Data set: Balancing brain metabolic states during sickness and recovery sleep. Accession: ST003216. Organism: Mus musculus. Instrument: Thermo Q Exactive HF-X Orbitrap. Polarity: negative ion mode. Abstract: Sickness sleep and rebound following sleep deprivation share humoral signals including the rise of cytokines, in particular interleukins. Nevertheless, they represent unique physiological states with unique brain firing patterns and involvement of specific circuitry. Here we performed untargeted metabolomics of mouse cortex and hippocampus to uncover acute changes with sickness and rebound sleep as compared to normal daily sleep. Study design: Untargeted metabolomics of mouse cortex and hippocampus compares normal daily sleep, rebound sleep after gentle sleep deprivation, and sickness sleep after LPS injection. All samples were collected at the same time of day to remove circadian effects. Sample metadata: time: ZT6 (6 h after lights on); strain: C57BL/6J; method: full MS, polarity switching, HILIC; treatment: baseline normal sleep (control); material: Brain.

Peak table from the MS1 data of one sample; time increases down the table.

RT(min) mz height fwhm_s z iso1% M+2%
15.78 129.0920 2.4e6 43 - - -
15.78 174.9529 8.6e5 10 - - -
15.78 350.9104 2.2e5 6 - - -
15.78 648.8220 1.5e5 7 - - -
15.80 548.8666 3.7e6 11 1 3 4
15.80 171.1390 1.6e6 10 - - -
15.80 100.9855 1.5e6 6 - - -
15.80 724.8321 9.2e5 9 - - -
15.80 174.9381 7.9e5 12 - - -
15.80 174.9764 6.6e5 14 - - -
15.80 174.9636 3.4e5 7 - - -
15.80 823.8040 3.1e5 5 - - -
15.80 812.8137 2.8e5 7 - - -
15.80 900.7962 2.5e5 9 - - -
15.80 922.7782 1.8e5 7 - - -
15.80 835.7775 1.7e5 7 - - -
15.80 659.8128 1.6e5 6 - - -
15.80 736.8045 1.5e5 8 - - -
15.80 911.7864 1.4e5 6 - - -
15.82 78.9590 3.3e6 14 - - -
15.82 219.1753 3.1e6 21 - - -
15.82 73.0294 2.0e6 25 - - -
15.82 96.9695 1.4e6 15 - - -
15.82 89.0243 1.1e6 11 - - -
15.82 746.8137 8.1e5 7 - - -
15.82 735.8225 4.0e5 6 - - -
15.82 647.8405 3.9e5 7 - - -
15.82 636.8491 2.8e5 8 - - -
15.82 559.8578 2.4e5 7 - - -
15.82 414.8585 1.8e5 11 - - -
15.82 747.7963 1.7e5 5 - - -
15.82 396.8604 1.3e5 8 - - -
15.84 570.8486 2.4e6 7 1 3 3
15.84 218.9204 1.9e6 5 - - -
15.84 234.9233 9.0e5 124 - - -
15.84 174.9749 7.8e5 27 - - -
15.84 768.7955 5.3e5 7 - - -
15.84 658.8315 3.8e5 7 - - -
15.84 757.8049 3.0e5 5 - - -
15.84 174.9401 2.8e5 8 - - -
15.84 834.7962 2.7e5 6 - - -
15.84 779.7868 2.2e5 6 - - -
15.84 670.8035 1.7e5 5 - - -
15.84 845.7867 1.6e5 5 - - -
15.84 944.7599 1.4e5 6 - - -
15.86 394.8843 3.8e6 10 1 2 2
15.86 144.9753 2.1e6 6 - - -
15.86 592.8308 1.7e6 8 - - -
15.86 162.9599 9.8e5 3 - - -
15.86 680.8134 3.1e5 6 - - -
15.86 669.8225 2.8e5 7 - - -
15.86 691.8043 2.8e5 7 - - -
15.86 581.8396 2.1e5 6 - - -
15.88 614.8127 1.4e6 8 - - -
15.88 188.9392 7.4e5 5 - - -
15.88 790.7778 4.7e5 7 - - -
15.88 812.7601 3.3e5 6 - - -
15.88 834.7416 3.0e5 6 - - -
15.88 713.7863 2.4e5 6 - - -
15.88 702.7949 2.2e5 6 - - -
15.88 603.8223 2.0e5 6 - - -
15.88 625.8035 1.7e5 5 - - -
15.88 823.7500 1.4e5 5 - - -
15.88 801.7682 1.4e5 6 - - -
15.90 636.7949 1.5e6 7 - - -
15.90 171.1390 1.4e6 7 - - -
15.90 427.8574 1.0e6 8 - - -
15.90 328.8843 5.5e5 9 - - -
15.90 339.8752 4.0e5 20 - - -
15.90 647.7863 3.9e5 7 - - -
15.90 317.8933 3.6e5 9 - - -
15.90 526.8307 3.5e5 7 - - -
15.90 746.7595 2.3e5 6 - - -
15.90 724.7774 2.2e5 5 - - -
15.90 856.7238 2.2e5 6 - - -
15.90 878.7054 2.0e5 6 - - -
15.90 735.7684 1.7e5 5 - - -
15.90 306.9024 1.5e5 9 - - -
15.90 768.7415 1.5e5 5 - - -
15.90 477.8371 1.3e5 5 - - -
15.90 466.8461 1.3e5 7 - - -
15.91 438.8483 2.8e6 21 - - -
15.91 236.9310 2.1e6 26 - - -
15.91 460.8304 1.9e6 19 - - -
15.91 166.9573 1.3e6 5 - - -
15.91 658.7769 9.3e5 10 - - -
15.91 537.8217 8.0e5 7 - - -
15.91 548.8126 7.2e5 6 - - -
15.91 680.7588 6.9e5 8 - - -
15.91 280.9208 6.6e5 25 - - -
15.91 471.8213 6.6e5 18 - - -
15.91 581.7857 6.2e5 18 - - -
15.91 359.8717 6.2e5 18 - - -
15.91 478.8408 5.6e5 20 - - -
15.91 559.8038 5.4e5 8 - - -
15.91 702.7412 4.9e5 17 - - -
15.91 570.7944 4.9e5 9 - - -
15.91 669.7680 3.2e5 7 - - -
15.91 691.7501 3.1e5 6 - - -
15.91 350.8660 2.9e5 19 - - -
15.91 779.7323 2.5e5 5 - - -
15.91 449.8397 2.4e5 5 - - -
15.91 513.8125 1.6e5 17 - - -
15.91 790.7225 1.6e5 17 - - -
15.91 900.6875 1.5e5 6 - - -
15.91 757.7499 1.5e5 6 - - -
15.93 392.8576 9.9e5 18 - - -
15.93 80.0117 8.3e5 6 - - -
15.93 482.8123 6.2e5 18 - - -
15.93 724.7235 3.0e5 16 - - -
15.93 606.7876 2.6e5 17 - - -
15.95 122.9675 2.9e6 7 - - -
15.95 524.8036 5.4e5 17 - - -
15.95 603.7679 4.1e5 17 - - -
15.95 425.8304 1.4e5 15 - - -
15.97 453.3328 1.5e5 8 - - -
15.97 374.3689 1.4e5 7 - - -
15.99 188.9393 3.7e6 7 1 2 -
15.99 430.8489 2.1e6 16 1 5 -
15.99 414.8395 9.0e5 16 - - -
15.99 531.7948 9.0e5 12 - - -
15.99 291.8990 6.2e5 18 - - -
15.99 566.7947 6.1e5 18 - - -
15.99 535.7947 6.1e5 16 - - -
15.99 287.8992 5.3e5 14 - - -
15.99 342.8951 4.9e5 18 - - -
15.99 282.8936 2.9e5 17 - - -
15.99 656.7505 2.7e5 14 - - -
15.99 743.7249 2.4e5 8 - - -
15.99 735.7139 1.5e5 14 1 68 -
15.99 344.8809 1.4e5 15 - - -
15.99 664.0805 1.3e5 10 - - -
16.01 364.8771 2.1e6 17 - - -
16.01 346.8666 1.7e6 16 - - -
16.01 426.8493 1.4e6 10 - - -
16.01 558.7954 1.1e6 11 - - -
16.01 472.8271 1.1e6 11 - - -
16.01 467.8216 1.1e6 16 - - -
16.01 478.8126 9.6e5 14 - - -
16.01 96.9882 8.5e5 14 - - -
16.01 664.7606 6.5e5 8 - - -
16.01 551.7913 6.2e5 10 - - -
16.01 206.9498 5.9e5 14 - - -
16.01 506.8319 5.5e5 9 - - -
16.01 599.7682 5.2e5 15 - - -
16.01 377.8668 4.2e5 14 - - -
16.01 312.9141 3.4e5 14 - - -
16.01 638.7782 3.2e5 7 - - -
16.01 302.9028 3.2e5 20 - - -
16.01 441.8403 3.0e5 11 - - -
16.01 234.9171 2.6e5 14 - - -
16.01 652.7504 2.5e5 14 - - -
16.01 683.7364 2.4e5 10 - - -
16.01 667.7411 2.4e5 15 - - -
16.01 145.9834 2.3e5 15 - - -
16.01 717.7424 2.3e5 9 - - -
16.01 532.8137 2.1e5 10 - - -
16.01 605.7928 2.0e5 8 - - -
16.01 694.7417 1.8e5 9 - - -
16.01 626.7683 1.7e5 8 - - -
16.01 562.7953 1.7e5 11 - - -
16.01 646.7606 1.6e5 8 - - -
16.01 822.6882 1.5e5 8 1 72 -
16.01 394.3652 1.5e5 7 2 43 -
16.01 473.3289 1.5e5 7 - - -
16.01 731.7137 1.4e5 12 - - -
16.01 309.8942 1.4e5 11 - - -
16.03 334.8961 3.3e6 11 1 5 -
16.03 400.8677 3.1e6 10 1 5 -
16.03 78.9590 2.9e6 9 - - -
16.03 294.9034 2.9e6 11 - - -
16.03 218.9205 2.9e6 21 - - -
16.03 166.9573 2.5e6 9 - - -
16.03 268.9243 1.9e6 14 - - -
16.03 452.8310 1.8e6 11 - - -
16.03 399.8487 1.8e6 14 1 6 -
16.03 419.8452 1.7e6 11 - - -
16.03 184.9678 1.5e6 14 - - -
16.03 171.1390 1.5e6 8 - - -
16.03 470.8415 1.4e6 14 - - -
16.03 446.8456 1.3e6 9 - - -
16.03 536.8135 1.1e6 14 - - -
16.03 479.8316 1.0e6 9 - - -
16.03 440.8602 1.0e6 10 - - -
16.03 367.8818 1.0e6 9 - - -
16.03 347.8856 9.9e5 9 - - -
16.03 525.8094 9.3e5 9 - - -
16.03 520.8037 7.8e5 12 - - -
16.03 637.7595 5.4e5 11 - - -
16.03 610.7589 4.8e5 12 - - -
16.03 690.7418 4.5e5 9 - - -
16.03 412.8539 4.3e5 18 - - -
16.03 663.7415 4.1e5 12 - - -
16.03 642.7787 3.9e5 11 - - -
16.03 604.7735 3.9e5 11 - - -
16.03 552.8102 3.9e5 9 - - -
16.03 521.8230 3.6e5 9 - - -
16.03 585.7962 3.5e5 8 - - -
16.03 499.8279 3.4e5 9 - - -
16.03 600.7868 3.3e5 10 - - -
